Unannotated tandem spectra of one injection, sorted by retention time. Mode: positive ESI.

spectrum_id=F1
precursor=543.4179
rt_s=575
m/z;intensity
124.0860;18.6
133.0461;10.3
133.0851;10.5
138.1380;11.2
142.9927;12.3
171.0330;10.7
182.0746;10.5
182.1229;11.4
198.1929;10.1
222.1178;10.3
232.1197;10.3
245.1347;10.7
249.1816;11.2
255.2521;13.6
301.1526;11.6
302.0148;10.7
310.0858;12.7
325.2157;13.3
450.2803;10.7
523.4890;10.5
540.6252;11.0
543.4178;100.0

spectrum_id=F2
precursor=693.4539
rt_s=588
m/z;intensity
98.0302;9.6
121.1041;9.5
124.0908;12.1
184.0714;13.2
190.1118;9.3
202.1447;10.5
219.1422;11.0
227.2023;10.5
231.1491;9.6
233.1875;10.7
333.2848;9.5
341.1913;11.0
360.3359;10.1
416.2445;10.1
437.2167;10.4
487.3437;9.3
507.3575;9.6
509.2935;9.6
538.4954;9.6
549.4906;11.8
691.5027;14.3
693.4560;100.0

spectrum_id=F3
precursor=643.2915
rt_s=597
m/z;intensity
89.0601;5.8
111.0598;8.5
124.0928;5.7
178.0683;5.7
183.1814;6.5
184.0784;6.5
221.1592;8.6
255.1408;5.8
264.2654;20.6
277.1751;6.5
321.2122;6.4
360.3202;6.0
363.2390;6.1
367.9099;6.0
392.0464;6.6
443.3478;7.4
455.1326;6.1
511.1875;6.0
521.7898;7.1
569.4680;7.1
576.5816;5.9
643.2888;100.0

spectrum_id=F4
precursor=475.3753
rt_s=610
m/z;intensity
89.0544;21.9
114.0946;28.8
116.0540;24.5
137.0142;20.3
156.9120;21.6
161.1332;22.9
169.0863;20.6
170.8589;23.9
172.1160;47.7
174.1117;18.3
181.0808;21.2
203.1402;24.2
279.2205;34.0
281.2503;20.9
287.1581;19.9
291.9306;21.6
296.0614;17.7
398.1545;18.0
425.3936;20.3
473.3672;52.0
473.3946;34.3
475.3727;100.0

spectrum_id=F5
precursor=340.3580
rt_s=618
m/z;intensity
88.0763;7.2
93.0682;7.0
95.0810;6.2
109.1018;5.8
111.1146;11.1
117.0288;6.0
131.0706;6.9
137.0985;6.4
165.1196;5.9
169.0119;6.7
176.9856;6.0
179.1394;8.8
214.2413;7.6
229.1831;6.5
257.1364;6.4
263.2766;7.5
270.3123;7.0
284.2949;10.8
296.2950;12.5
301.1390;6.3
338.3411;7.1
340.3601;100.0

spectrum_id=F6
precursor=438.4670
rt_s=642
m/z;intensity
84.0633;10.4
88.0763;9.3
107.0846;10.2
111.1174;10.8
147.1125;15.5
156.0813;12.2
162.8787;11.1
175.0806;12.7
191.2062;9.9
214.2139;15.0
215.1286;9.9
217.1538;9.4
242.2436;18.7
247.2303;9.6
259.2177;10.4
264.0759;10.1
270.2849;9.9
312.3191;9.3
353.8327;9.8
402.9557;11.1
436.3559;15.3
438.4651;100.0

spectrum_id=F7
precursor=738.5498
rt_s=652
m/z;intensity
125.0045;7.2
184.0742;24.4
184.0954;12.5
185.0803;7.2
212.1799;9.6
295.1831;7.8
309.2674;8.5
342.2121;6.9
458.2835;8.4
464.8986;10.2
484.3896;9.8
510.2574;7.6
543.4041;8.4
546.3412;9.9
548.2105;7.9
594.4350;9.5
601.5182;13.7
694.5953;7.1
697.5163;8.8
698.4879;7.2
735.4973;7.9
738.5474;100.0

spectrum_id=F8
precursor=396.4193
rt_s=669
m/z;intensity
97.0620;18.8
101.0682;19.1
109.1034;17.6
134.0975;30.7
136.1105;24.2
148.1197;24.8
171.0511;18.8
174.0198;17.9
184.0755;17.0
200.1340;19.4
210.1405;16.7
231.1242;21.8
233.2384;19.1
243.0972;17.6
252.2684;20.9
281.2735;19.1
284.2935;27.2
297.3315;18.8
303.1072;18.8
348.2206;17.0
394.2570;19.4
394.3425;100.0

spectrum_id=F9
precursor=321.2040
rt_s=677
m/z;intensity
97.0524;65.2
98.0616;52.5
105.0700;56.8
119.0847;58.5
122.0948;71.2
123.1183;51.7
126.0871;50.8
137.0866;53.4
149.1305;54.2
166.1400;50.0
173.0957;51.7
173.1271;54.2
176.0873;56.8
185.1319;53.4
191.0749;54.2
193.1301;52.5
219.1714;54.2
234.2059;61.0
236.1287;52.5
250.2122;52.5
319.1672;83.1
319.2953;100.0

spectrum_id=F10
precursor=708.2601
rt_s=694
m/z;intensity
167.1475;9.2
303.0023;7.9
397.2570;8.4
451.0254;7.2
551.3320;10.6
607.3986;16.0
607.4767;8.9
608.3984;13.4
654.9921;7.5
663.4501;100.0
664.4525;49.1
665.4482;13.7
667.0016;7.8
667.2340;95.8
667.3218;7.9
667.7407;7.8
668.2405;61.0
669.2339;61.4
670.2345;18.4
671.1715;7.6
705.4981;7.9
708.2617;74.9

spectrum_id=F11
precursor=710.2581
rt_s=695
m/z;intensity
247.2139;7.5
551.3218;8.0
552.3347;8.1
607.3834;14.2
608.3859;9.7
609.3939;8.3
663.4509;78.5
664.4528;51.3
665.4604;13.3
667.2323;100.0
667.3638;9.8
668.2383;33.0
668.3644;7.7
669.2331;85.1
670.2415;22.4
678.4988;7.6
685.2311;7.9
706.8414;7.6
707.5093;9.7
708.2601;52.4
708.5020;24.6
710.2548;20.5

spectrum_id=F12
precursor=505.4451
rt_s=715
m/z;intensity
95.0827;77.8
101.0704;95.1
124.0951;71.6
154.9662;62.9
163.1151;82.7
195.1241;100.0
203.0612;65.4
205.0402;62.9
213.0526;72.9
241.9616;81.5
263.2245;75.3
305.2503;69.1
349.2272;86.4
359.2949;74.1
363.2847;77.8
392.3734;67.9
403.3519;66.7
404.1387;70.4
459.3209;64.2
463.3746;71.6
469.3972;65.4
505.4425;70.4

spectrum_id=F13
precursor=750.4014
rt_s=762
m/z;intensity
184.8880;14.5
200.8628;14.9
262.0608;15.2
286.8748;10.9
306.9291;11.5
308.3690;14.7
322.2503;10.9
365.1652;12.9
368.7674;14.9
377.3288;18.6
410.8062;11.5
416.9610;11.1
459.4109;11.1
495.3122;12.9
559.2341;11.1
591.6021;11.1
613.3322;11.1
709.3786;100.0
710.3801;56.1
711.3776;61.8
712.4135;16.3
747.4909;11.8

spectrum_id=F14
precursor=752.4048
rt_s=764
m/z;intensity
173.1530;10.2
177.0115;10.8
185.0856;11.3
205.1055;10.2
227.2006;12.5
247.2369;11.7
259.0804;10.4
369.2988;10.0
383.3808;12.8
413.1470;13.0
484.1358;9.2
549.4771;13.4
613.4564;10.2
617.5139;10.9
619.5247;9.4
631.4230;9.6
708.7112;13.4
709.3809;100.0
710.3867;40.9
711.3763;57.4
712.3774;20.6
713.4122;9.4

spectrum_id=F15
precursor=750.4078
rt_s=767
m/z;intensity
158.9659;9.3
167.1100;8.4
196.8664;11.3
221.0354;8.8
231.1974;8.8
291.8701;9.5
331.9978;8.8
373.1179;8.4
414.2759;8.8
498.7263;9.1
520.7241;8.6
559.3396;8.4
647.9644;11.7
650.1572;10.0
704.5490;8.6
705.4568;9.9
709.3773;100.0
710.3899;37.5
710.5184;9.7
711.3815;62.0
712.3859;20.6
714.3862;9.9

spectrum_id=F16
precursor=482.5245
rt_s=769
m/z;intensity
93.0751;12.7
95.0880;10.1
101.0688;13.3
124.0899;11.2
136.9601;9.4
149.1296;9.6
153.0880;10.5
177.1693;12.6
184.8793;9.2
228.2267;9.9
230.2466;14.3
240.1763;12.9
254.2825;26.0
256.2645;14.3
257.2683;9.9
268.2953;11.2
282.3148;18.3
387.2183;11.5
465.5251;15.9
477.3477;11.0
480.5106;93.2
482.5236;100.0

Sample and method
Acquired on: maXis
This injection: run type: medium control
Dataset: Bicarbonate and Pseudomonas 3D
